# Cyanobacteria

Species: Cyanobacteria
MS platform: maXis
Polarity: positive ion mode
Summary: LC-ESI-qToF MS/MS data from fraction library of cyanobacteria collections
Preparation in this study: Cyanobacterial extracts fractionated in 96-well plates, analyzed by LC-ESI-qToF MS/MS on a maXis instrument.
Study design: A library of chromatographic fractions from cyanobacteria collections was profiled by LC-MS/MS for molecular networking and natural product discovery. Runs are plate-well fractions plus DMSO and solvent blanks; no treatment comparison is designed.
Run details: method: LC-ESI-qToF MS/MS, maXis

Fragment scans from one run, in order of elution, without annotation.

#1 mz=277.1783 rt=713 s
148.147: 94.1
150.157: 98.0
200.184: 76.4
216.241: 80.4
221.225: 76.4
268.711: 100.0
270.764: 68.6
275.150: 78.4
275.247: 74.5
275.283: 70.6

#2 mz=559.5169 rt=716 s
63.888: 78.6
159.047: 69.7
219.170: 80.4
263.167: 100.0
287.053: 73.2
327.163: 78.6
353.072: 75.0
363.134: 96.5
489.056: 83.9
515.699: 91.1
515.749: 87.5
516.748: 78.6
524.611: 73.2
557.724: 73.2

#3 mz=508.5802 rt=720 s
159.042: 40.3
227.059: 42.7
331.016: 28.3
371.342: 100.0
375.124: 30.2
395.911: 28.9
439.362: 40.3
441.509: 41.5
472.016: 30.8
492.769: 30.2
505.583: 35.8
505.766: 66.7
506.052: 30.8
506.804: 84.9

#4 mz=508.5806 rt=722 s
134.152: 19.3
186.168: 20.4
227.061: 100.0
269.103: 19.0
301.866: 20.1
363.099: 43.1
371.345: 51.7
406.907: 19.3
421.442: 19.7
439.366: 28.6
505.528: 19.7
506.764: 35.3
506.804: 21.9
506.863: 23.4

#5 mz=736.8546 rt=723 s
159.041: 17.2
191.058: 9.1
227.061: 100.0
228.063: 13.5
363.102: 39.5
385.359: 9.9
431.120: 26.7
432.127: 9.5
444.083: 8.9
495.809: 11.0
522.838: 17.8
567.168: 10.6
733.907: 9.3
736.845: 13.5

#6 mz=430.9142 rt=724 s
96.018: 4.7
113.866: 3.6
159.041: 21.7
184.974: 3.3
227.062: 100.0
228.066: 10.0
229.081: 3.3
255.947: 3.5
294.144: 3.6
295.067: 3.9
361.406: 4.0
363.361: 4.5
428.421: 4.4
428.932: 4.3

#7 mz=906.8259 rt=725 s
159.040: 22.2
227.061: 100.0
363.101: 30.6
431.118: 12.4
499.141: 19.3
635.186: 25.8
703.195: 17.0
771.223: 20.4
825.917: 17.6
885.966: 11.8
886.963: 18.5
888.009: 9.6
903.997: 34.5
904.996: 23.6

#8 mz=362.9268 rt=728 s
57.080: 2.1
59.944: 2.3
91.017: 1.9
126.081: 2.0
159.041: 41.6
224.193: 1.8
227.061: 100.0
228.063: 5.9
261.158: 1.9
360.411: 2.8
361.289: 2.1
361.339: 3.1
361.384: 2.0
361.416: 4.3

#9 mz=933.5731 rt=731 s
227.061: 49.7
371.343: 17.7
479.477: 22.7
504.492: 17.2
551.528: 32.6
568.539: 23.0
607.546: 17.2
771.229: 17.2
846.971: 100.0
847.984: 41.0
873.964: 22.7
874.977: 25.9
903.004: 21.5
919.008: 18.3

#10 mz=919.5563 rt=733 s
227.062: 35.6
431.118: 21.6
476.489: 26.9
503.488: 81.0
504.496: 21.2
531.502: 25.8
535.496: 17.9
537.503: 22.9
563.539: 25.6
564.537: 19.7
591.546: 100.0
592.546: 36.3
607.549: 40.2
677.630: 19.4

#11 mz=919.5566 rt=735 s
227.062: 43.4
363.098: 49.6
503.492: 94.2
504.495: 51.1
505.501: 30.0
520.487: 28.8
532.495: 29.6
559.500: 34.2
591.542: 100.0
592.551: 43.1
639.597: 31.5
659.607: 36.5
677.626: 53.4
917.991: 90.8

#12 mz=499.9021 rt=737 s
91.020: 4.1
159.043: 13.6
160.045: 5.1
227.061: 100.0
228.059: 8.2
295.080: 5.8
363.099: 14.9
365.116: 4.5
389.033: 7.6
432.271: 5.1
455.067: 5.6
496.812: 30.2
497.070: 4.2
497.816: 17.6

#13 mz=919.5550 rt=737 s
227.061: 31.8
503.481: 23.5
531.503: 18.8
532.497: 25.7
537.500: 22.2
560.501: 18.2
565.505: 22.6
591.545: 57.2
592.558: 32.0
593.544: 28.1
660.593: 19.7
677.631: 30.9
833.961: 18.6
917.980: 100.0

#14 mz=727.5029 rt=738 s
159.039: 5.7
218.160: 5.8
227.061: 7.1
252.996: 12.2
321.009: 6.8
363.103: 6.7
389.037: 8.6
431.108: 7.2
685.765: 100.0
686.600: 6.0
686.766: 38.1
687.771: 11.2
694.777: 6.3
698.808: 5.9

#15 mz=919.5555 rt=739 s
227.060: 33.3
363.099: 10.9
503.491: 13.7
504.485: 10.2
537.506: 22.0
565.521: 11.9
591.540: 38.0
592.549: 20.6
627.571: 11.5
659.604: 14.4
677.612: 15.2
678.632: 21.4
829.908: 11.2
917.983: 100.0

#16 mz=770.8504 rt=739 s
159.041: 29.6
227.061: 100.0
237.269: 8.0
295.082: 5.7
363.098: 26.8
365.099: 5.5
431.116: 28.0
499.142: 25.8
567.160: 30.2
568.178: 5.6
569.165: 6.4
635.180: 9.0
703.196: 7.4
704.206: 7.8

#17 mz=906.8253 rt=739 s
159.040: 29.2
227.061: 100.0
228.062: 14.9
363.100: 40.9
431.116: 47.2
499.135: 35.0
567.157: 36.7
592.548: 14.3
635.190: 33.2
703.207: 26.4
771.230: 28.1
885.982: 14.3
903.997: 26.2
905.007: 36.3

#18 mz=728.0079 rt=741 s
159.050: 5.8
219.028: 5.1
227.062: 13.1
252.998: 6.1
321.010: 5.8
431.124: 6.1
457.056: 5.9
555.628: 6.3
584.167: 5.0
685.767: 100.0
686.770: 44.8
687.785: 14.6
699.325: 6.9
720.193: 5.5

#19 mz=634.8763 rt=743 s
91.025: 6.7
108.021: 6.0
159.043: 40.6
227.061: 100.0
295.081: 7.9
363.104: 73.8
364.102: 17.0
365.109: 5.9
366.115: 5.7
431.124: 63.8
432.129: 16.6
499.141: 9.9
567.168: 6.5
631.939: 6.2

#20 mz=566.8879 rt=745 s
159.042: 45.2
160.045: 5.5
227.061: 100.0
228.066: 6.6
295.083: 23.9
363.053: 4.5
363.103: 78.2
364.105: 18.5
431.125: 40.5
433.135: 5.6
499.149: 7.0
507.383: 6.3
564.880: 8.0
566.895: 6.8

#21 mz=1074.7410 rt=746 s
159.039: 9.4
227.062: 100.0
363.101: 16.2
364.099: 12.6
419.042: 10.8
431.122: 42.9
432.107: 12.6
499.145: 31.2
567.170: 17.7
599.464: 10.1
629.492: 11.4
771.221: 12.1
839.257: 13.3
911.216: 9.0
